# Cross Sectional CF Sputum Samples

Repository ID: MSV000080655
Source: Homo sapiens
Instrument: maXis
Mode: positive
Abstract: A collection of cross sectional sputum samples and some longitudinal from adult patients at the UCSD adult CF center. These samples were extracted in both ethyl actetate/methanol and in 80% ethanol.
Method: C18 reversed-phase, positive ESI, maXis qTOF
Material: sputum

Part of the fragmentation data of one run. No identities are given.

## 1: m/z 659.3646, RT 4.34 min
m/z	Relative (%)
86.059	17
96.996	18
120.048	20
129.073	15
130.059	17
136.027	15
181.072	18
184.046	15
187.090	16
189.121	15
199.199	16
213.067	15
229.136	100
244.112	17
249.141	20
252.040	16
267.060	15
279.097	15
315.063	15
338.110	15
343.197	21
346.230	18
357.168	18
365.231	20
372.214	17
386.664	16
392.904	16
434.710	16
467.245	19
505.253	17
518.240	15
544.361	20
560.306	15
589.320	15
598.347	29
615.322	15

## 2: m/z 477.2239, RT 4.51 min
m/z	Relative (%)
113.061	6
119.051	7
126.016	6
129.045	5
133.065	6
134.100	8
136.036	6
138.099	5
148.940	6
163.130	6
179.039	6
182.152	6
210.105	14
211.111	10
212.995	5
224.071	5
229.038	6
233.790	6
250.169	6
263.070	6
263.231	7
266.137	100
266.198	5
267.142	20
268.145	5
269.017	5
315.169	6
317.145	6
335.251	6
363.159	5
363.216	5
378.089	7
390.159	5
401.255	7
425.200	6
477.230	5

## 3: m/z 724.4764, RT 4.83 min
m/z	Relative (%)
108.856	5
133.088	5
147.014	5
155.044	11
162.076	5
168.089	5
177.092	5
182.155	5
184.048	14
201.078	5
203.079	5
215.112	7
229.174	6
241.085	5
245.160	5
259.098	7
274.102	5
285.098	5
289.130	5
309.726	5
327.122	6
327.258	5
337.266	6
345.140	5
367.122	5
426.255	6
430.324	6
436.420	5
437.104	5
437.187	100
438.190	53
438.262	5
439.192	15
456.782	5
522.345	5
542.482	6

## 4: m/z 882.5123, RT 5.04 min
m/z	Relative (%)
86.057	26
104.072	23
119.057	12
163.987	12
184.049	37
212.083	12
213.093	15
223.925	11
242.142	12
261.106	12
277.138	13
299.252	11
313.263	13
325.114	13
329.282	11
337.091	14
341.137	11
358.155	16
411.087	11
428.404	13
437.189	43
437.244	13
438.189	18
439.177	11
447.275	12
450.295	14
465.228	11
468.298	100
469.201	17
469.309	27
470.323	19
471.129	12
516.301	11
570.341	12
586.168	12
641.035	12

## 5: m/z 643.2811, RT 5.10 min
m/z	Relative (%)
96.055	7
105.038	6
107.048	12
109.034	7
117.040	6
119.054	7
121.070	6
129.025	6
129.040	10
165.165	7
170.095	8
174.855	6
176.972	9
184.052	12
203.035	7
204.029	6
257.243	6
264.993	12
269.211	8
283.004	100
284.008	8
285.010	20
286.977	11
298.215	6
337.267	15
352.110	6
361.263	15
362.264	15
363.266	29
365.143	7
385.274	7
389.272	6
437.193	11
588.231	7
641.253	9
643.279	16

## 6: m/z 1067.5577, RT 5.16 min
m/z	Relative (%)
104.077	12
116.889	11
119.055	14
184.049	29
207.976	27
233.802	11
260.038	11
299.161	11
300.286	11
336.384	11
337.262	96
338.267	33
358.172	11
361.262	100
361.323	11
362.009	12
362.265	39
364.422	11
385.253	12
417.233	15
437.189	11
482.310	12
494.320	45
495.313	16
504.264	12
504.296	14
515.272	11
516.297	22
522.279	42
523.266	16
544.263	31
546.275	48
547.291	23
588.216	14
588.250	13
593.260	14

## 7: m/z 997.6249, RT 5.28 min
m/z	Relative (%)
104.072	5
184.048	10
520.334	100
521.338	37
522.336	4
542.317	6

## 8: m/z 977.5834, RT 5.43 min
m/z	Relative (%)
87.998	4
108.980	4
137.105	4
159.087	4
163.122	4
164.012	4
184.049	19
216.040	9
239.223	4
297.060	4
303.142	4
313.260	42
314.267	9
339.279	25
340.279	6
357.319	4
393.222	11
393.977	4
436.273	22
437.278	6
438.195	4
454.285	100
455.289	25
456.292	13
474.198	4
496.332	50
497.335	21
498.341	7
513.378	4
520.337	7
522.339	4
524.298	7
526.286	4
546.351	4
607.159	4
616.179	5

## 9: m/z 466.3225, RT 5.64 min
m/z	Relative (%)
75.931	14
84.051	14
93.038	12
95.047	14
98.949	41
109.072	13
111.085	16
154.983	24
162.075	16
168.940	16
172.988	12
178.970	15
179.052	12
192.988	13
216.046	17
219.229	13
242.257	14
242.278	15
244.153	13
244.880	15
253.236	19
283.030	12
287.004	13
292.284	100
292.335	20
293.289	50
294.295	19
304.917	12
310.295	63
311.303	26
313.263	22
313.300	15
314.266	17
327.276	44
328.279	30
390.263	36

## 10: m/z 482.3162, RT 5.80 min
m/z	Relative (%)
81.030	5
84.043	5
85.066	6
97.029	5
97.063	8
103.045	5
110.058	5
111.086	8
122.068	5
123.987	7
125.109	7
130.023	5
137.099	9
147.053	5
184.047	9
191.178	5
208.188	5
219.176	6
233.169	15
260.246	5
265.236	5
271.278	5
272.287	6
285.265	9
287.267	5
310.294	18
311.301	6
313.249	5
319.667	6
337.093	5
339.277	10
340.281	10
341.292	100
342.298	19
361.195	5
480.543	7

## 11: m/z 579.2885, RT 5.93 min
m/z	Relative (%)
82.962	9
109.067	7
113.004	7
123.083	8
154.979	7
167.013	8
177.086	10
184.051	55
185.013	7
185.053	8
186.161	12
194.064	7
207.976	7
211.067	7
225.069	8
226.219	8
239.066	8
249.095	9
254.226	10
265.254	9
282.261	10
292.139	10
300.975	7
301.127	100
301.160	8
302.129	53
302.211	13
303.135	15
309.128	8
311.239	7
385.289	10
447.309	10
537.924	7
551.425	9
559.131	7
577.420	7

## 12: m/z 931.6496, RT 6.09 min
m/z	Relative (%)
86.059	5
154.996	5
171.092	5
184.054	5
201.078	5
203.065	5
204.103	5
234.148	5
282.998	4
294.299	13
295.312	5
297.282	5
312.312	9
325.301	5
366.124	5
399.266	5
423.284	8
448.311	18
466.323	100
466.393	7
467.332	27
468.383	6
486.300	7
488.297	6
489.314	5
490.346	5
547.349	6
560.491	4
655.445	5
725.551	7
727.582	6
727.672	5
741.557	5
755.516	5
796.622	5
913.713	5

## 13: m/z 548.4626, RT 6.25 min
m/z	Relative (%)
86.059	5
86.999	6
88.011	5
88.040	11
104.025	4
119.051	7
131.850	6
172.035	6
177.102	4
184.049	21
204.115	4
219.154	79
220.157	17
236.130	5
270.265	100
271.264	18
272.271	5
281.154	5
288.274	7
289.273	5
291.230	5
303.138	5
305.193	9
306.209	5
343.255	4
376.387	11
386.660	4
394.394	4
411.398	5
421.189	5
461.262	7
464.255	5
474.387	5
492.402	6
506.402	6
548.463	87

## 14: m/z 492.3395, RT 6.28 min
m/z	Relative (%)
122.061	21
124.974	27
128.083	17
133.036	22
140.038	18
178.138	17
184.050	51
184.081	20
184.999	17
189.056	19
212.102	17
229.002	28
238.243	18
242.262	17
243.299	22
270.270	17
270.300	22
315.296	19
320.316	100
321.317	24
322.332	17
323.128	17
338.327	30
339.329	18
379.327	17
383.216	17
418.289	20
435.162	22
451.359	18
459.343	18
467.822	18
474.328	18
488.354	19
489.353	36
490.179	20
490.461	19

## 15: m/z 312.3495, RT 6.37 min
m/z	Relative (%)
74.106	5
105.011	11
117.115	9
133.047	5
137.098	7
141.936	8
142.140	10
148.060	10
149.035	6
160.067	4
167.018	8
168.019	8
172.059	8
198.109	10
208.131	5
210.083	7
228.101	7
231.101	6
281.251	8
284.172	8
293.163	8
294.203	9
310.328	7
312.348	100

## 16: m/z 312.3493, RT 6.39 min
m/z	Relative (%)
79.904	8
97.066	6
99.065	7
103.017	7
105.000	11
107.027	8
109.066	6
117.026	9
133.070	4
149.035	7
155.036	8
165.102	6
171.116	7
173.046	7
181.019	4
195.154	7
196.066	10
202.111	9
209.096	6
213.091	6
213.114	3
214.067	6
230.117	4
241.130	9
246.207	7
253.096	8
255.159	7
257.294	7
266.798	9
269.281	7
271.157	5
279.127	4
284.276	6
286.277	7
312.348	100

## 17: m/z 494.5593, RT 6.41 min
m/z	Relative (%)
89.034	4
104.077	3
135.050	5
166.012	3
167.015	4
172.991	3
184.047	15
185.050	3
194.111	4
216.122	3
239.241	3
242.263	6
260.147	4
266.044	3
270.297	3
272.281	3
292.292	3
304.219	3
314.238	4
322.338	4
323.346	4
333.172	3
336.256	5
338.326	4
338.352	4
344.246	3
354.201	5
369.938	4
404.367	4
437.195	4
438.327	4
462.090	3
467.559	3
492.417	3
492.543	4
494.559	100

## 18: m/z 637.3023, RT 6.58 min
m/z	Relative (%)
83.011	4
104.076	4
111.935	4
139.079	4
146.954	5
147.088	10
184.050	7
189.143	8
207.154	4
227.033	5
239.032	5
283.247	5
326.273	4
337.015	23
338.020	4
353.256	7
355.016	5
393.078	36
394.075	15
449.143	4
469.113	5
470.115	5
484.316	4
513.355	4
525.172	39
526.180	22
560.702	4
579.376	5
581.238	100
581.330	5
582.242	28
583.249	11
584.246	7
634.458	5
635.457	6
637.302	23

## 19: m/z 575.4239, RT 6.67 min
m/z	Relative (%)
91.017	11
111.045	10
113.026	10
180.070	12
181.027	11
184.052	23
201.044	9
203.082	10
213.143	8
218.003	9
219.158	15
248.139	8
259.152	13
260.150	9
273.197	11
281.230	11
284.242	8
286.296	11
297.204	8
298.300	14
299.312	12
307.285	8
316.307	8
322.178	11
335.204	10
351.173	16
356.752	9
365.133	10
377.301	10
463.296	30
464.298	17
466.571	9
477.316	9
504.503	10
557.385	9
575.424	100

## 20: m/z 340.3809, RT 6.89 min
m/z	Relative (%)
81.030	3
87.929	3
104.998	3
107.052	1
125.083	3
152.022	2
155.157	4
172.045	4
177.046	4
181.040	3
184.043	2
188.075	3
200.095	3
200.120	2
208.087	2
210.048	4
228.049	2
232.757	4
233.236	4
241.108	2
250.062	2
268.094	2
280.247	2
281.140	2
297.148	2
298.150	2
298.263	2
306.299	2
320.254	3
322.263	2
324.306	3
325.315	2
325.347	2
338.158	2
338.337	2
340.382	100

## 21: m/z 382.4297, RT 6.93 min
m/z	Relative (%)
85.062	7
109.067	18
110.071	8
117.037	11
121.068	9
126.070	7
146.968	8
154.101	6
158.163	10
159.167	9
177.062	7
183.081	7
184.186	6
187.207	7
198.073	10
211.156	6
212.212	8
214.229	6
217.044	5
217.874	6
240.121	7
242.264	15
248.088	9
254.264	7
262.248	8
268.120	6
271.268	7
308.234	8
311.036	11
321.176	8
324.347	10
328.309	8
367.148	6
380.325	8
380.372	5
382.430	100

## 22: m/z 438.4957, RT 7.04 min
m/z	Relative (%)
123.085	4
123.865	6
135.052	3
177.086	4
187.207	4
188.078	4
214.237	7
222.040	4
225.072	5
226.229	6
241.198	5
241.980	3
242.261	3
245.110	3
249.918	5
271.046	4
282.796	3
301.172	5
305.344	3
347.133	4
354.764	4
378.228	4
380.379	5
400.260	5
408.652	3
410.958	5
418.256	3
423.436	3
438.494	100

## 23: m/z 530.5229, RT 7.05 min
m/z	Relative (%)
107.054	39
118.044	32
135.085	34
139.079	39
153.101	32
155.075	28
158.949	34
173.114	35
188.136	36
223.096	42
239.798	23
257.055	36
273.272	35
283.271	35
292.717	23
293.126	28
298.247	41
302.270	40
305.153	36
311.278	34
357.214	40
361.155	25
376.390	38
382.773	35
394.254	32
396.768	27
398.342	29
427.701	38
438.315	40
466.425	34
488.350	30
491.452	26
527.993	37
528.377	31
528.436	53
530.520	100

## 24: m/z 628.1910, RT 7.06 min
m/z	Relative (%)
74.006	19
89.021	14
145.078	15
149.015	21
150.016	16
193.101	15
221.146	17
223.045	73
226.041	21
233.106	16
243.057	15
260.143	20
266.986	18
268.922	15
270.058	17
281.033	17
282.031	15
283.311	18
284.990	23
285.996	17
286.991	21
297.068	15
297.094	15
299.043	65
300.046	16
339.299	18
355.059	100
356.061	81
357.055	20
359.017	42
360.010	15
367.270	14
369.365	19
371.089	33
445.103	17
447.103	19

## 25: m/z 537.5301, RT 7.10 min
m/z	Relative (%)
86.063	9
104.078	15
107.050	8
109.069	7
114.145	7
136.001	9
140.052	7
174.992	7
184.048	7
185.879	8
210.129	7
213.979	8
236.225	7
244.243	7
246.114	9
254.080	9
256.252	7
262.242	7
264.254	42
265.253	12
281.281	23
281.334	7
282.264	100
282.313	7
283.269	38
284.264	6
289.147	9
299.288	14
333.215	7
397.374	7
406.172	7
509.547	7
520.510	7
520.572	10
520.660	7
521.574	7

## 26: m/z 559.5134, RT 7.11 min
m/z	Relative (%)
104.075	9
146.959	6
147.075	5
157.097	7
176.848	5
213.088	5
227.102	7
238.750	6
240.097	7
255.143	5
256.179	6
259.045	6
264.258	6
277.840	6
278.138	5
293.163	6
313.263	5
337.296	5
343.244	7
371.144	8
383.345	6
397.362	7
407.367	6
408.271	7
438.478	6
439.348	5
447.305	7
490.289	6
496.524	6
501.339	12
502.331	6
503.418	6
520.583	6
556.429	6
557.506	5
559.514	100

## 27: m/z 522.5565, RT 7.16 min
m/z	Relative (%)
124.057	10
128.829	10
149.105	10
184.051	15
205.175	10
209.127	12
235.968	12
236.738	10
238.258	11
263.108	12
264.240	10
265.257	10
266.272	10
269.229	11
271.271	10
280.307	12
284.282	21
294.915	15
298.332	11
315.293	10
322.239	10
349.170	11
357.668	11
360.169	12
394.384	11
437.529	11
442.416	14
443.403	11
451.392	11
481.219	10
506.482	10
506.526	12
508.538	10
520.651	14
520.723	10
522.557	100

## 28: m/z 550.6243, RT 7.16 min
m/z	Relative (%)
83.040	16
95.051	12
120.933	13
133.055	13
143.051	13
161.064	11
185.129	12
192.993	11
199.109	12
213.085	13
215.110	11
230.168	16
239.137	13
241.201	15
252.217	13
256.245	11
282.262	33
283.271	14
283.850	15
294.297	12
305.125	13
322.181	13
363.151	15
378.398	13
379.391	16
380.201	15
397.410	11
416.238	13
421.197	11
440.194	11
497.290	13
503.409	11
508.363	11
522.562	11
545.291	12
550.622	100

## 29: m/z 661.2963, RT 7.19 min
m/z	Relative (%)
91.063	8
140.118	6
157.077	6
185.059	5
203.102	5
223.030	8
224.133	7
279.253	5
280.247	5
299.291	6
383.313	5
384.470	5
394.767	7
443.290	6
445.369	6
453.117	5
467.353	5
472.291	6
489.356	5
509.176	8
509.659	5
517.376	5
527.189	5
531.310	5
554.243	5
557.416	5
565.232	8
569.847	5
621.305	7
621.477	6
626.055	5
643.290	100
644.103	5
644.292	28
645.290	11
659.260	9

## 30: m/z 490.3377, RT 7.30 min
m/z	Relative (%)
85.066	5
95.049	6
110.027	7
112.154	5
136.984	5
227.180	5
242.264	5
243.985	5
249.050	14
264.248	5
268.284	9
270.296	6
279.935	5
289.282	5
305.117	41
306.121	12
307.090	5
307.125	7
310.353	5
329.171	5
346.186	5
361.181	100
362.183	42
362.236	6
363.185	5
413.695	7
417.249	36
417.283	7
418.247	19
419.248	5
420.773	5
422.308	6
442.893	5
460.502	6
473.317	5
487.340	5

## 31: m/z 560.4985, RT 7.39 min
m/z	Relative (%)
89.024	13
97.063	11
104.077	14
112.043	11
113.856	13
124.067	10
166.071	12
177.145	13
184.051	9
189.141	11
229.939	9
240.076	10
262.236	12
270.209	13
283.101	14
294.117	9
318.191	9
323.311	10
339.273	12
340.275	12
391.197	17
392.196	11
438.491	11
445.861	14
447.269	11
448.218	15
467.556	9
479.865	9
503.324	9
513.568	11
518.449	10
523.422	13
523.559	9
557.426	9
558.480	18
560.497	100

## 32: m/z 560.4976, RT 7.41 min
m/z	Relative (%)
87.017	7
104.075	6
109.074	5
133.056	7
135.094	5
165.071	5
182.031	4
184.048	5
239.124	5
241.850	5
243.082	6
250.128	5
282.261	5
283.247	4
287.132	7
291.209	6
325.997	6
326.234	6
327.186	7
335.655	5
340.278	7
350.345	7
364.194	5
370.160	5
391.200	5
445.369	5
454.062	5
464.277	6
484.876	5
493.556	5
512.099	4
540.204	6
558.440	5
558.534	7
558.628	5
560.498	100

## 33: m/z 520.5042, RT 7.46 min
m/z	Relative (%)
46.902	7
54.925	9
77.948	7
95.049	9
96.056	10
97.068	11
107.050	8
116.075	9
121.075	9
184.047	27
216.023	10
217.129	7
217.273	9
223.937	8
251.867	9
252.251	15
253.102	12
253.257	8
254.229	16
264.252	100
264.316	8
265.254	13
270.306	8
276.215	7
280.254	9
282.267	19
283.282	8
294.277	8
298.360	8
322.193	10
392.290	10
421.352	8
451.367	12
459.232	7
518.552	21
518.969	8

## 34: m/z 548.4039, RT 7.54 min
m/z	Relative (%)
98.947	9
101.025	10
147.082	10
154.992	11
164.961	10
168.148	11
192.986	10
198.034	12
207.117	12
210.172	11
222.200	13
242.822	9
253.163	14
268.251	11
270.258	11
291.213	10
305.195	11
333.230	10
358.207	10
360.445	11
376.383	100
377.390	24
378.411	10
385.126	9
393.319	10
394.392	36
395.403	31
411.382	11
432.364	10
474.121	10
474.359	18
475.352	12
508.541	10
530.450	9
546.359	10
548.405	21

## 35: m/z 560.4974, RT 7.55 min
m/z	Relative (%)
96.886	2
104.072	3
109.063	3
123.052	4
124.972	3
174.918	3
176.088	2
184.052	3
184.872	2
205.087	2
239.079	2
239.134	3
253.900	2
281.037	2
323.257	2
327.244	2
343.974	2
377.150	3
383.715	2
383.847	2
402.348	2
410.338	2
427.233	2
438.936	2
471.847	2
489.229	2
499.333	2
501.331	3
516.785	2
522.549	2
526.725	2
533.278	2
535.236	3
552.229	2
558.494	4
560.497	100

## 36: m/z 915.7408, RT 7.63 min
m/z	Relative (%)
86.063	6
131.054	5
184.049	9
185.050	12
194.105	6
204.063	6
212.081	6
236.219	6
253.140	7
392.199	8
417.212	5
458.482	6
463.505	6
469.356	100
470.361	42
471.370	6
472.407	5
472.947	6
492.368	6
494.563	6
520.423	7
530.512	7
558.553	9
560.311	6
560.491	14
561.487	6
576.556	10
656.549	7
723.529	7
724.527	7
726.589	6
747.506	6
766.562	6
768.564	6
780.553	14
913.154	7

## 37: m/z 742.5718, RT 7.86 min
m/z	Relative (%)
87.983	13
90.940	12
104.071	13
107.992	15
127.032	11
131.052	16
136.057	13
143.047	12
152.126	11
157.072	10
163.987	15
184.050	100
185.068	11
341.148	13
462.257	12
472.200	10
490.963	12
493.671	11
498.910	12
505.798	12
530.778	12
554.978	11
571.942	10
574.722	14
576.563	13
584.778	15
593.371	12
598.768	10
601.514	28
601.666	11
602.518	10
603.528	32
643.136	12
644.664	12
646.831	11
742.567	11

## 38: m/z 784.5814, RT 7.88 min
m/z	Relative (%)
110.039	10
120.051	7
124.973	10
131.086	6
142.043	7
156.895	6
175.000	6
176.051	6
184.049	100
187.128	6
207.042	6
219.149	6
229.129	6
264.249	11
279.110	5
308.080	5
337.092	15
338.095	5
344.114	6
351.898	5
356.350	5
361.264	6
383.874	5
443.169	7
503.325	6
507.759	6
553.238	6
560.269	7
601.506	9
603.540	8
635.616	6
640.552	5
667.773	6
705.947	6
721.486	5
748.622	5
